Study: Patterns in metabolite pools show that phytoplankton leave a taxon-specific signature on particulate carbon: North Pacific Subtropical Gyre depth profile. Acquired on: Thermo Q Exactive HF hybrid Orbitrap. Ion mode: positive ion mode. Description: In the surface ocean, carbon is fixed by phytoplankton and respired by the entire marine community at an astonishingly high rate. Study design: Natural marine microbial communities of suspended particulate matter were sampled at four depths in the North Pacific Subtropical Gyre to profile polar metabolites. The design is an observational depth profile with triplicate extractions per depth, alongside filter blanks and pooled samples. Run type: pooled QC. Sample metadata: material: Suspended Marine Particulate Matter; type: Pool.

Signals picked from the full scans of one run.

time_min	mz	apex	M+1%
8.76	141.984	2.4e4	-
8.76	98.061	2.3e4	-
8.77	167.070	2.3e5	9
8.77	199.988	2.1e5	-
8.77	156.991	8.5e4	-
8.77	149.060	3.4e4	-
8.77	291.196	4.0e4	-
8.78	396.275	8.2e4	21
8.78	333.206	5.2e4	23
8.78	305.211	4.0e4	-
8.78	368.244	3.5e4	-
8.78	345.170	3.3e4	-
8.78	337.238	2.2e4	-
8.79	111.021	1.9e5	-
8.79	319.227	2.6e4	-
8.80	213.185	2.2e4	-
8.82	198.011	8.4e4	-
8.84	111.021	1.9e5	-
8.84	315.196	3.8e4	-
8.85	299.201	1.5e5	20
8.85	91.030	6.2e4	-
8.85	141.984	2.2e4	-
8.86	317.212	7.4e4	21
8.86	173.030	4.6e4	-
8.86	247.170	4.1e4	-
8.86	156.991	8.4e4	-
8.86	200.008	3.0e4	-
8.87	104.031	8.3e4	-
8.88	143.011	3.9e4	-
8.88	328.249	3.5e4	-
8.88	277.180	1.3e5	21
8.88	295.191	1.0e5	18
8.88	358.259	6.4e4	26
8.88	335.183	2.7e4	-
8.88	141.984	2.6e4	-
8.89	351.217	1.5e5	21
8.89	267.159	6.8e4	14
8.89	396.275	6.4e4	23
8.89	141.047	5.7e4	-
8.89	344.244	4.0e4	-
8.89	371.222	3.8e4	23
8.89	373.200	3.3e4	-
8.89	249.149	3.2e4	-
8.89	287.201	2.2e4	-
8.90	99.014	2.6e4	-
8.90	197.020	2.2e4	-
8.91	293.211	9.6e4	18
8.91	275.201	9.0e4	20
8.91	91.030	6.2e4	-
8.91	156.143	3.4e4	-
8.92	156.991	9.1e4	-
8.93	111.021	1.9e5	-
8.93	309.170	3.4e4	-
8.93	307.227	1.8e5	21
8.93	289.107	1.4e5	18
8.93	325.238	4.6e4	-
8.93	370.296	4.2e4	22
8.93	347.220	2.3e4	-
8.93	289.216	2.3e4	-
8.94	419.243	4.6e4	28
8.95	193.102	1.9e5	15
8.95	359.243	1.9e5	25
8.95	134.090	8.8e4	-
8.95	164.101	3.8e4	-
8.95	269.187	2.5e4	-
8.95	401.233	2.2e4	-
8.95	313.179	1.3e5	-
8.95	268.180	9.3e4	10
8.95	136.100	4.2e4	-
8.95	216.096	4.2e4	-
8.95	231.138	2.6e4	-
8.95	358.237	2.6e4	-
8.96	307.097	9.2e4	17
8.96	311.186	3.0e4	-
8.99	91.030	5.9e4	-
9.02	273.112	4.0e4	-
9.02	343.191	2.3e4	-
9.03	396.275	4.7e4	23
9.03	283.191	2.2e4	-
9.05	307.227	8.3e4	19
9.05	289.216	2.3e4	-
9.06	111.021	1.9e5	-
9.06	155.994	1.2e5	-
9.06	230.248	5.6e4	14
9.06	186.222	2.3e4	-
9.07	417.228	9.1e4	24
9.07	188.564	7.4e4	-
9.07	216.096	4.9e4	-
9.07	299.201	3.9e4	22
9.07	293.175	2.4e4	-
9.07	274.090	2.2e4	-
9.07	123.046	2.2e4	-
9.07	98.985	8.3e4	-
9.07	329.005	3.8e4	-
9.08	319.154	2.5e4	-
9.08	253.180	2.3e4	-
9.09	91.030	6.4e4	-
9.09	327.008	4.0e4	-
9.09	102.536	2.4e5	-
9.09	249.149	1.4e5	18
9.09	301.285	4.6e4	17
9.10	231.138	7.5e4	13
9.10	254.212	5.2e4	-
9.10	178.991	4.4e4	-
9.10	272.222	3.9e4	-
9.10	205.123	3.3e4	-
9.10	343.227	2.8e4	-
9.10	354.228	2.4e4	-
9.10	213.128	2.3e4	-
9.11	185.024	2.6e4	-
9.11	309.170	5.9e4	-
9.11	111.541	3.6e4	-
9.11	387.217	2.7e4	-
9.11	196.152	2.5e4	-
9.11	99.014	2.4e4	-
9.12	421.318	3.5e5	24
9.12	398.242	1.2e5	19
9.12	112.018	8.7e4	-
9.13	180.045	2.0e5	-
9.13	396.275	1.3e5	23
9.13	351.217	8.2e4	27
9.13	167.107	6.9e4	-
9.13	498.328	5.7e4	24
9.13	368.243	5.0e4	22
9.13	147.031	3.7e4	-
9.13	305.211	7.7e4	24
9.13	315.196	7.6e4	20
9.13	373.199	5.4e4	25
9.13	107.086	3.2e4	-
9.14	195.994	5.4e4	-
9.14	325.238	3.7e4	-
9.15	199.988	2.1e5	-
9.16	141.984	2.3e4	-
9.17	287.164	3.2e4	-
9.17	297.206	1.0e5	20
9.17	165.983	4.9e4	-
9.17	342.264	3.5e4	-
9.17	245.154	2.6e4	-
9.18	152.995	1.7e5	-
9.18	279.196	8.9e4	15
9.18	263.164	3.6e4	-
9.18	319.188	2.2e4	-
9.19	331.191	2.4e5	23
9.19	153.994	1.9e5	-
9.19	376.249	9.9e4	26
9.19	353.173	6.5e4	21
9.19	209.154	3.0e4	-
9.19	141.984	2.3e4	-
9.19	337.199	6.6e4	19
9.19	91.030	5.4e4	-
9.19	313.180	4.0e4	-
9.19	157.029	3.5e4	-
9.20	111.021	1.8e5	-
9.20	371.222	6.5e4	26
9.20	325.216	3.3e4	31
9.21	208.099	1.4e5	24
9.21	417.228	8.4e4	23
9.21	353.211	5.7e4	25
9.21	228.612	3.6e4	-
9.21	318.102	3.1e4	-
9.21	399.217	2.8e4	-
9.21	390.136	2.5e4	-
9.21	374.164	2.2e4	-
9.21	290.269	2.2e4	-
9.22	249.185	9.3e4	20
9.22	415.191	2.4e4	-
9.22	91.030	6.5e4	-
9.23	111.021	1.9e5	-
9.23	321.243	7.4e4	21
9.24	141.984	2.4e4	-
9.24	299.201	7.1e4	-
9.24	188.564	4.6e4	-
9.25	380.280	3.0e4	-
9.26	618.328	3.9e4	31
9.26	623.283	3.8e4	30
9.26	335.222	3.1e4	-
9.27	123.046	2.6e4	-
9.28	351.217	1.0e5	24
9.28	315.196	7.6e4	29
9.28	396.275	6.4e4	23
9.28	373.199	4.4e4	20
9.29	333.206	3.3e5	19
9.29	305.211	5.1e4	-
9.30	267.196	2.7e4	-
9.30	447.238	2.3e4	-
9.30	307.188	2.2e4	-
9.31	156.991	8.1e4	-
9.31	285.206	3.8e4	-
9.31	216.096	3.5e4	-
9.32	245.154	2.7e4	-
9.33	272.259	2.4e4	-
9.33	141.983	2.3e4	-
9.34	321.243	2.1e5	22
9.34	384.311	3.8e4	-
9.34	303.232	2.9e4	-
9.34	361.235	2.2e4	-
9.35	401.233	1.4e5	27
9.35	436.270	1.0e5	27
9.35	441.225	4.7e4	-
9.35	355.227	2.5e4	-
9.35	226.180	2.3e4	-
9.36	290.638	3.8e4	29
9.36	373.238	3.2e4	-
9.36	227.201	2.3e4	-
9.36	111.021	2.0e5	-
9.36	273.185	6.7e4	19
9.36	357.204	3.2e4	-
9.36	463.270	2.8e4	-
9.36	396.957	2.7e4	-
9.37	299.201	1.2e5	25
9.37	141.984	2.3e4	-
9.37	197.154	2.2e4	-
9.38	307.227	5.1e4	16
9.38	243.196	3.7e4	-
9.38	289.216	3.0e4	-
9.38	99.014	2.5e4	-
9.41	216.095	2.8e4	-
9.43	333.206	2.0e5	21
9.43	315.196	1.2e5	22
9.43	335.222	3.6e4	-
9.43	355.188	2.7e4	-
9.43	325.216	6.0e4	22
9.44	265.180	4.1e4	-
9.44	247.170	3.4e4	-
9.44	177.128	2.7e4	-
9.44	343.227	2.7e4	-
9.44	241.173	2.2e4	-
9.45	331.191	3.4e4	24
9.45	301.180	5.6e4	22
9.47	111.021	1.9e5	-
9.47	91.030	6.2e4	-
9.47	298.625	4.3e4	27
9.48	290.638	2.7e5	31
9.48	327.232	2.1e5	23
9.48	373.238	9.7e4	24
9.48	442.259	5.4e4	29
9.48	270.125	3.5e4	25
9.48	278.111	3.4e4	-
9.48	311.152	3.4e4	30
9.48	544.222	3.2e4	38
9.48	383.222	3.1e4	-
9.48	255.211	2.3e4	-
9.48	303.232	5.0e4	-
9.48	384.311	4.8e4	25
9.48	282.650	2.9e4	-
9.49	321.243	1.7e5	20
9.49	141.984	2.2e4	-
9.50	239.128	2.6e5	12
9.50	340.248	3.4e4	-
9.50	193.123	3.1e4	-
9.50	111.021	1.9e5	-
9.50	317.172	5.2e4	-
9.50	301.199	4.0e4	-
9.50	221.117	4.0e4	-
9.50	295.191	2.6e4	-
9.52	141.984	2.3e4	-
9.53	275.201	4.2e4	-
9.53	401.233	2.1e5	26
9.53	317.211	2.0e5	21
9.53	299.201	2.0e5	24
9.53	358.238	5.0e4	23
9.53	335.222	4.6e4	25
9.53	309.206	4.1e4	19
9.53	291.253	3.6e4	23
9.53	371.222	2.8e4	-
9.54	91.030	6.0e4	-
9.54	417.228	5.4e4	29
9.54	313.235	3.6e4	-
9.54	434.254	2.4e4	-
9.54	380.280	2.4e4	-
9.55	333.206	4.7e4	28
9.55	335.279	4.3e4	-
9.55	251.201	2.2e4	-
9.56	352.306	3.5e4	21
9.57	91.030	6.3e4	-
9.58	327.214	3.4e4	-
9.58	99.014	2.4e4	-
9.58	311.241	2.3e4	-
9.58	322.259	2.2e4	-
9.58	297.243	4.6e4	17
9.58	357.261	3.1e4	-
9.58	396.332	2.9e4	-
9.58	305.232	2.3e4	-
9.60	91.030	7.0e4	-
9.60	401.233	1.9e5	24
9.60	436.270	1.6e5	25
9.60	373.238	1.1e5	25
9.60	270.125	4.1e4	-
9.60	290.638	3.9e4	-
9.60	355.227	3.6e4	-
9.60	331.191	3.1e4	29
9.60	327.232	2.6e4	-
9.60	328.142	2.2e4	49
9.61	141.984	2.3e4	-
9.62	251.164	1.3e5	16
9.62	556.370	4.5e4	28
9.62	371.241	3.1e4	-
9.62	387.217	2.4e4	-
9.63	366.285	2.5e4	-
9.64	111.021	1.8e5	-
9.67	293.211	2.4e5	18
9.67	123.046	2.3e4	-
9.68	273.185	1.1e5	18
9.69	355.227	2.6e4	31
9.70	256.227	2.4e4	-
9.71	325.201	3.7e4	20
9.72	341.211	3.0e4	25
9.72	311.222	2.9e4	-
9.73	123.049	1.4e5	-
9.73	321.131	1.4e5	17
9.73	156.991	8.1e4	-
9.73	337.105	7.2e4	21
9.73	335.222	4.9e4	22
9.73	124.544	3.7e4	-
9.73	216.096	3.3e4	-
9.73	313.235	2.8e4	-
9.73	149.060	9.3e4	9
9.73	415.248	2.2e4	-
9.75	230.248	5.4e4	12
9.75	111.021	2.2e5	-
9.76	199.988	2.1e5	5
9.76	304.285	4.3e4	-
9.76	141.984	2.5e4	-
9.78	293.211	2.3e5	20
9.78	315.196	5.6e4	23
9.78	127.039	3.3e5	-
9.78	275.164	1.5e5	19
9.78	141.047	1.1e5	10
9.78	257.154	1.1e5	20
9.78	130.086	7.9e4	-
9.78	111.044	7.6e4	-
9.78	113.060	5.8e4	-
9.78	110.060	5.0e4	-
9.78	96.045	4.8e4	-
9.78	474.210	3.7e4	-
9.78	113.024	3.5e4	-
9.78	231.138	3.3e4	-
9.78	102.055	3.3e4	-
9.78	112.076	2.8e4	-
9.78	357.147	2.6e4	-
9.78	113.071	2.2e4	-
9.80	111.021	1.8e5	-
9.80	433.259	3.7e4	-
9.81	216.096	3.3e4	-
9.81	295.191	2.9e4	-
9.82	267.196	5.3e4	18
9.82	313.235	5.0e4	-
9.82	291.253	5.0e4	-
9.82	299.034	3.7e4	-
9.82	308.280	2.2e4	-
9.83	91.030	6.7e4	-
9.83	249.185	5.4e4	17
9.83	299.258	3.9e4	18
9.83	275.201	1.1e5	18
9.83	141.984	2.4e4	-
9.85	111.021	1.8e5	-
9.85	289.180	9.5e4	16
9.85	204.139	6.1e4	14
9.85	271.169	3.7e4	19
9.86	209.154	2.4e4	-
9.88	111.021	2.0e5	-
9.88	91.030	7.1e4	-
9.90	155.991	6.3e4	-
9.90	200.201	5.5e4	12
9.92	333.206	6.6e4	22
9.92	431.243	2.4e4	-
9.93	216.096	3.4e4	-
9.93	111.021	1.9e5	-
9.96	277.180	3.1e5	18
9.96	295.191	1.7e5	21
9.96	372.275	1.5e5	21
9.96	349.199	6.3e4	18
9.96	304.691	4.7e4	48
9.96	419.243	2.9e4	-
9.96	327.217	2.6e4	-
9.96	370.259	2.3e4	-
9.98	167.994	2.8e4	-
9.98	141.984	2.5e4	-
9.99	274.036	4.2e4	-
9.99	216.096	2.7e4	-
9.99	295.227	2.4e4	-
10.00	123.046	2.2e4	-
10.02	315.196	2.7e5	21
10.02	313.178	2.7e4	-
10.03	291.196	7.9e4	20
10.03	273.185	4.9e4	19
10.03	123.046	2.7e4	-
10.03	614.412	3.8e4	41
10.03	431.243	2.5e4	-
10.03	289.180	2.4e4	-
10.04	401.233	2.0e5	26
10.04	111.021	1.8e5	-
10.04	455.241	5.1e4	20
10.04	373.238	4.9e4	23
10.04	277.133	4.2e4	22
10.04	297.646	3.8e4	-
10.04	216.096	3.3e4	-
10.04	415.248	2.7e4	-
10.04	355.227	2.3e4	-
10.06	141.984	2.5e4	-
